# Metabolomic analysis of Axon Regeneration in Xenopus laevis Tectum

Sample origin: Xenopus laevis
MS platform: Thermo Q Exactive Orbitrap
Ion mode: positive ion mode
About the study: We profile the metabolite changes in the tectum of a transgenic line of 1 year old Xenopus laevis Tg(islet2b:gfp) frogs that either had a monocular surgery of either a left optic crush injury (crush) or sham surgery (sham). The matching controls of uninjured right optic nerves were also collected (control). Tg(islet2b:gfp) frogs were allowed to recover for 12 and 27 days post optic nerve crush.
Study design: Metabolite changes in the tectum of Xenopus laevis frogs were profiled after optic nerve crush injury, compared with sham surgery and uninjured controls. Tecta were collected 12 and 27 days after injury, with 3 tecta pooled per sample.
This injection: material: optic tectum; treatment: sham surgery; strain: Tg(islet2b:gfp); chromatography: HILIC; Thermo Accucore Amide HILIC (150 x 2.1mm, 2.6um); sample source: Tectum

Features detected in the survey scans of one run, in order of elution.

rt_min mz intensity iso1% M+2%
2.30 173.0779 5.8e4 - -
2.30 230.2107 4.3e4 - -
2.30 174.1848 3.6e4 - -
2.31 83.0528 1.3e5 - -
2.31 697.4380 4.5e4 - -
2.33 146.9799 3.1e5 - -
2.33 196.0033 2.5e5 - -
2.33 83.0564 2.2e5 - -
2.33 115.1229 2.2e5 - -
2.33 199.0005 2.1e5 - -
2.33 153.1382 1.4e5 - -
2.33 138.0910 8.7e4 - -
2.33 129.1383 7.0e4 - -
2.33 297.2455 4.9e4 - -
2.33 163.1224 4.5e4 - -
2.33 448.3614 4.0e4 - -
2.33 169.1330 3.8e4 - -
2.35 278.2316 2.8e5 - -
2.35 244.1899 2.0e5 - -
2.35 273.1662 2.0e5 - -
2.35 196.2054 1.3e5 - -
2.35 130.1224 9.1e4 - -
2.35 73.0765 8.6e4 - -
2.35 238.1641 8.0e4 - -
2.35 143.1175 7.4e4 - -
2.35 330.3142 7.0e4 - -
2.35 119.1178 5.0e4 - -
2.35 236.1484 4.6e4 - -
2.35 85.0611 3.4e4 - -
2.37 388.3923 2.6e5 - -
2.37 284.3384 1.9e5 - -
2.37 312.2156 1.5e5 - -
2.37 136.0641 1.2e5 - -
2.37 108.0575 1.1e5 - -
2.37 110.0713 1.1e5 - -
2.37 318.2177 9.6e4 - -
2.37 85.0674 8.5e4 - -
2.37 740.4610 8.2e4 - -
2.37 119.0853 7.1e4 - -
2.37 378.1967 6.8e4 - -
2.37 127.0863 6.2e4 - -
2.37 286.2729 5.8e4 - -
2.37 342.2626 5.3e4 - -
2.37 368.2879 5.1e4 - -
2.37 370.4305 4.0e4 - -
2.37 296.2057 3.7e4 - -
2.38 166.0718 1.2e5 - -
2.38 74.0979 5.9e4 - -
2.38 164.0913 4.6e4 - -
2.38 174.1116 4.3e4 - -
2.42 196.1538 3.4e4 - -
2.44 83.0810 5.6e4 - -
2.44 162.0756 4.0e4 - -
2.45 107.0604 7.2e4 - -
2.45 635.3646 6.3e4 - -
2.47 347.1294 5.0e4 - -
2.49 776.5461 1.1e5 - -
2.49 92.9455 9.1e4 - -
2.49 98.0966 5.3e4 - -
2.49 231.1583 4.1e4 - -
2.49 117.0909 3.4e4 - -
2.51 75.1002 3.9e5 - -
2.51 205.1428 8.8e4 - -
2.51 293.2869 6.4e4 - -
2.54 137.0417 1.3e5 - -
2.54 220.2053 7.7e4 - -
2.54 390.2390 4.8e4 - -
2.54 176.1276 4.0e4 - -
2.56 326.3769 3.3e5 30 -
2.56 374.3403 2.3e5 31 -
2.56 300.2886 2.3e5 17 -
2.56 111.0553 2.1e5 - -
2.56 167.0922 1.7e5 - -
2.56 338.2596 1.2e5 - -
2.56 272.2766 1.1e5 - -
2.56 92.9455 1.1e5 - -
2.56 315.3075 8.5e4 - -
2.56 665.4638 7.8e4 - -
2.56 299.2683 6.7e4 - -
2.56 576.4306 5.9e4 - -
2.58 348.3248 4.2e5 - -
2.58 270.3145 3.9e5 22 -
2.58 336.2360 3.6e5 - -
2.58 354.4081 2.9e5 24 -
2.58 334.3364 2.7e5 - -
2.58 158.1535 2.4e5 - -
2.58 312.2884 2.2e5 - -
2.58 285.3269 1.8e5 - -
2.58 432.2365 1.7e5 - -
2.58 270.2782 1.7e5 - -
2.58 353.1439 1.7e5 - -
2.58 310.2211 1.6e5 - -
2.58 376.3560 1.4e5 - -
2.58 263.0879 1.4e5 - -
2.58 342.3355 1.3e5 - -
2.58 864.5503 1.3e5 56 -
2.58 108.0575 1.2e5 - -
2.58 305.1558 1.2e5 - -
2.58 330.3143 1.1e5 - -
2.58 314.3235 9.5e4 - -
2.58 414.3351 8.9e4 - -
2.58 71.0819 8.6e4 - -
2.58 340.3199 8.3e4 - -
2.58 477.3082 7.2e4 - -
2.58 594.2956 6.7e4 - -
2.58 370.3666 6.7e4 - -
2.58 242.2469 6.4e4 - -
2.58 122.0711 5.8e4 - -
2.58 283.3179 5.3e4 - -
2.58 114.1106 5.3e4 - -
2.58 93.0570 5.2e4 - -
2.58 174.1484 5.1e4 - -
2.58 796.5389 4.8e4 - -
2.58 172.1326 4.1e4 - -
2.58 367.2942 4.0e4 - -
2.59 115.0753 5.1e4 - -
2.59 138.1121 5.0e4 - -
2.59 773.5282 5.0e4 - -
2.61 746.5093 8.4e4 - -
2.61 115.0865 6.1e4 - -
2.61 70.0656 4.0e4 - -
2.63 304.2472 7.4e4 - -
2.63 709.4898 4.8e4 - -
2.63 106.0457 4.5e4 - -
2.65 137.0425 2.4e5 - -
2.65 866.5654 5.3e4 - -
2.65 234.1328 5.2e4 - -
2.66 137.0647 2.7e5 - -
2.66 810.5040 2.5e5 50 -
2.66 330.1986 2.0e5 - -
2.66 296.2936 1.2e5 - -
2.66 92.9456 1.1e5 - -
2.66 349.3281 1.0e5 - -
2.66 374.2611 1.0e5 - -
2.66 772.5247 1.0e5 - -
2.66 390.3351 7.7e4 - -
2.66 286.2730 7.6e4 - -
2.66 841.5530 7.4e4 - -
2.66 86.0591 7.2e4 - -
2.66 95.0621 6.8e4 - -
2.66 137.0393 6.2e4 - -
2.66 317.3233 5.8e4 - -
2.66 761.5857 4.7e4 - -
2.66 690.3739 4.0e4 - -
2.66 86.1706 3.8e4 - -
2.68 83.0681 8.4e4 - -
2.68 83.0405 5.9e4 - -
2.71 777.5601 3.3e5 - -
2.71 200.0536 1.8e5 - -
2.71 137.0526 4.2e4 - -
2.73 137.0428 3.2e5 - -
2.73 155.0689 1.1e5 - -
2.73 179.0688 8.2e4 - -
2.73 840.5491 7.5e4 - -
2.73 752.5452 7.5e4 - -
2.73 183.1001 7.0e4 - -
2.78 159.0272 4.3e5 - -
2.78 175.0011 3.0e5 - -
2.78 174.1120 4.3e4 - -
2.78 122.0711 4.1e4 - -
2.80 84.9457 7.0e4 - -
2.80 115.0946 5.4e4 - -
2.80 83.3925 5.1e4 - -
2.84 276.2524 5.6e4 - -
2.84 126.1275 4.5e4 - -
2.85 83.0564 2.4e5 - -
2.85 117.1021 4.4e4 - -
2.85 194.1462 3.7e4 - -
2.87 165.0780 3.5e4 - -
2.89 778.5721 1.1e5 - -
2.89 88.0602 1.0e5 - -
2.89 176.0912 4.8e4 - -
2.89 162.0756 4.2e4 - -
2.91 752.5575 3.1e5 55 -
2.91 762.5043 2.1e5 46 -
2.91 739.5076 2.1e5 - -
2.91 701.5287 2.0e5 - -
2.91 722.5096 1.2e5 41 -
2.91 788.5199 1.1e5 50 -
2.91 815.5386 7.2e4 - -
2.91 786.5038 5.6e4 - -
2.91 87.8363 3.8e4 - -
2.92 726.5410 2.0e5 55 -
2.92 742.5258 5.7e4 - -
2.92 558.3170 3.9e4 - -
2.94 724.5255 1.8e5 47 -
2.94 164.0913 6.7e4 - -
2.94 128.1068 4.0e4 - -
2.96 794.5564 3.0e5 - -
2.96 284.3236 2.3e5 - -
2.96 388.2402 1.3e5 - -
2.96 88.0603 1.0e5 - -
2.96 730.5618 6.9e4 - -
2.96 299.2683 5.5e4 - -
2.96 85.0572 4.8e4 - -
2.96 140.1065 4.7e4 - -
2.96 477.3084 4.4e4 - -
2.98 300.3079 9.7e4 - -
2.98 231.1583 3.6e4 - -
2.99 83.0563 2.6e5 - -
2.99 83.0695 4.5e4 - -
2.99 269.2142 4.5e4 - -
3.01 290.2678 1.1e5 - -
3.01 402.3564 9.8e4 - -
3.01 214.2522 8.6e4 - -
3.01 384.3458 7.7e4 - -
3.01 83.0406 7.5e4 - -
3.01 326.2526 4.7e4 - -
3.01 157.1331 4.6e4 - -
3.01 534.3172 4.2e4 - -
3.03 258.2782 4.0e5 20 -
3.03 250.1038 4.0e5 - -
3.03 740.5206 3.9e5 56 -
3.03 508.3017 3.8e5 30 -
3.03 236.1499 3.6e5 - -
3.03 233.2004 3.4e5 17 -
3.03 599.3880 3.2e5 32 -
3.03 286.3094 3.2e5 - -
3.03 156.1378 3.0e5 - -
3.03 230.2471 2.7e5 - -
3.03 182.1898 2.6e5 - -
3.03 528.2702 2.5e5 40 -
3.03 480.2704 2.5e5 27 -
3.03 137.0483 2.4e5 - -
3.03 166.0718 1.9e5 - -
3.03 193.1330 1.9e5 - -
3.03 159.1123 1.6e5 - -
3.03 242.2834 1.3e5 - -
3.03 289.2919 1.2e5 - -
3.03 369.3826 1.1e5 - -
3.03 452.2659 1.1e5 - -
3.03 229.2712 1.0e5 - -
3.03 200.2366 9.9e4 - -
3.03 272.2938 9.5e4 - -
3.03 226.1278 9.0e4 - -
3.03 532.3016 8.8e4 - -
3.03 332.2702 8.7e4 - -
3.03 84.9457 8.6e4 - -
3.03 698.5097 8.5e4 - -
3.03 286.2924 7.8e4 - -
3.03 203.1384 7.7e4 - -
3.03 482.2861 7.6e4 - -
3.03 306.3055 7.5e4 - -
3.03 635.3646 7.4e4 - -
3.03 378.1967 7.4e4 - -
3.03 274.2731 6.9e4 - -
3.03 795.5592 6.7e4 - -
3.03 160.1327 6.3e4 - -
3.03 149.0916 6.1e4 - -
3.03 207.0746 6.0e4 - -
3.03 166.0858 5.5e4 - -
3.03 155.0923 5.2e4 - -
3.03 115.0865 5.0e4 - -
3.03 125.0707 4.9e4 - -
3.03 85.3936 4.5e4 - -
3.03 103.0948 4.1e4 - -
3.03 182.1382 3.9e4 - -
3.05 313.3201 4.1e5 - -
3.05 702.5421 2.3e5 38 -
3.05 360.2367 1.8e5 - -
3.05 244.2627 1.6e5 - -
3.05 285.3270 1.4e5 - -
3.05 506.2861 1.1e5 - -
3.05 716.5199 9.6e4 - -
3.05 430.3876 7.9e4 - -
3.05 556.3016 7.3e4 - -
3.05 779.5753 6.6e4 - -
3.05 756.5878 5.8e4 - -
3.05 242.2470 5.3e4 - -
3.05 85.1697 5.2e4 - -
3.05 88.1717 5.0e4 - -
3.05 674.5098 5.0e4 - -
3.05 428.3720 5.0e4 - -
3.05 371.3255 5.0e4 - -
3.05 755.5751 4.9e4 - -
3.05 461.2711 4.3e4 - -
3.05 115.0947 4.2e4 - -
3.05 178.1585 4.1e4 - -
3.06 143.1175 5.6e4 - -
3.06 70.0656 5.3e4 - -
3.10 83.0564 2.5e5 - -
3.10 110.0713 7.0e4 - -
3.10 856.5757 6.7e4 - -
3.12 87.0623 6.0e4 - -
3.12 174.1120 5.3e4 - -
3.12 83.0743 4.9e4 - -
3.13 134.0808 3.4e5 - -
3.13 84.2841 8.6e4 - -
3.13 788.6037 6.5e4 - -
3.13 83.0470 6.2e4 - -
3.15 88.1124 3.8e5 - -
3.17 735.5576 1.5e5 - -
3.19 285.2890 3.9e5 - -
3.19 852.5506 3.8e5 62 -
3.19 282.3145 3.1e5 - -
3.19 349.2124 2.4e5 - -
3.19 346.2211 2.4e5 - -
3.19 86.9508 1.7e5 - -
3.19 828.5504 1.6e5 54 -
3.19 92.5080 1.2e5 - -
3.19 244.2263 1.1e5 - -
3.19 820.6088 1.1e5 - -
3.19 919.6246 1.0e5 - -
3.19 92.7318 8.7e4 - -
3.19 362.3040 8.4e4 - -
3.19 881.5854 8.3e4 - -
3.19 321.2915 7.2e4 - -
3.19 108.0573 6.9e4 - -
3.19 164.1429 4.4e4 - -
3.22 84.5074 1.8e5 - -
3.22 816.5869 7.8e4 - -
3.22 170.1549 7.4e4 - -
3.22 92.8435 5.7e4 - -
3.24 790.5716 3.5e5 50 -
3.24 89.6167 2.0e5 - -
3.24 880.5759 1.2e5 - -
3.24 856.5797 1.2e5 - -
3.24 831.5700 1.1e5 - -
3.24 89.7282 1.0e5 - -
3.24 87.0623 9.4e4 - -
3.24 229.1328 8.8e4 - -
3.24 86.8383 8.6e4 - -
3.24 86.9501 7.8e4 - -
3.24 802.5347 7.6e4 - -
3.24 92.6195 6.6e4 - -
3.24 781.5177 6.6e4 - -
3.26 138.1121 6.4e4 - -
3.26 81.1697 6.4e4 - -
3.26 211.1727 4.0e4 - -
3.26 704.5559 3.7e4 - -
3.27 81.3930 2.4e5 - -
3.29 830.5667 2.2e5 - -
3.29 754.5353 2.1e5 47 -
3.29 660.4210 1.4e5 - -
3.29 84.7311 7.9e4 - -
3.29 733.5868 6.6e4 - -
3.29 771.6062 6.5e4 - -
3.29 86.7262 6.3e4 - -
3.29 322.2940 4.3e4 - -
3.31 89.7290 3.5e5 - -
3.31 84.2842 2.7e5 - -
3.31 86.7269 2.4e5 - -
3.31 766.5724 2.0e5 51 -
3.31 764.5562 1.8e5 50 -
3.31 620.3899 1.7e5 - -
3.31 186.1482 1.5e5 - -
3.31 89.8414 1.4e5 - -
3.31 700.4525 1.4e5 - -
3.31 87.0624 1.2e5 - -
3.31 84.3957 1.1e5 - -
3.31 86.8384 1.1e5 - -
3.31 81.1696 1.1e5 - -
3.31 742.5723 1.0e5 48 -
3.31 745.5544 9.9e4 - -
3.31 87.3987 9.2e4 - -
3.31 89.8405 9.1e4 - -
3.31 89.3935 8.2e4 - -
3.31 89.9529 6.9e4 - -
3.31 761.6190 6.6e4 - -
3.31 741.4866 6.2e4 - -
3.31 610.3693 6.1e4 - -
3.31 90.0654 6.0e4 - -
3.31 82.7310 5.9e4 - -
3.31 153.0402 5.9e4 - -
3.31 729.5235 5.8e4 - -
3.31 81.2812 4.7e4 - -
3.31 686.4363 4.2e4 - -
3.31 722.4367 4.1e4 - -
3.33 81.0464 1.1e5 - -
3.33 83.0683 1.0e5 - -
3.34 196.0033 2.2e5 - -
3.34 83.0563 2.2e5 - -
3.34 199.0005 2.0e5 - -
3.34 162.0756 4.6e4 - -
3.36 768.5871 7.6e4 - -
3.38 785.5872 2.8e5 - -
3.38 718.5369 1.3e5 - -
3.38 728.5196 9.8e4 - -
3.38 764.5942 8.0e4 - -
3.38 594.3742 7.4e4 - -
3.38 814.6288 7.3e4 72 -
3.38 748.5724 5.7e4 - -
3.38 806.5274 5.5e4 - -
3.38 87.7139 5.3e4 - -
3.40 770.6035 1.2e5 - -
3.40 509.3050 5.1e4 - -
3.41 293.2868 4.3e4 - -
3.43 81.3930 3.4e5 - -
3.43 82.9550 2.0e5 - -
3.43 84.6190 1.8e5 - -
3.43 81.6176 1.6e5 - -
3.43 772.5820 1.6e5 51 -
3.43 81.5045 1.6e5 - -
3.43 744.5519 1.5e5 - -
3.43 84.7312 1.2e5 - -
3.43 81.6166 1.2e5 - -
3.43 690.5407 1.0e5 46 -
3.43 81.1697 1.0e5 - -
3.43 774.6247 9.0e4 - -
3.43 720.5520 9.0e4 - -
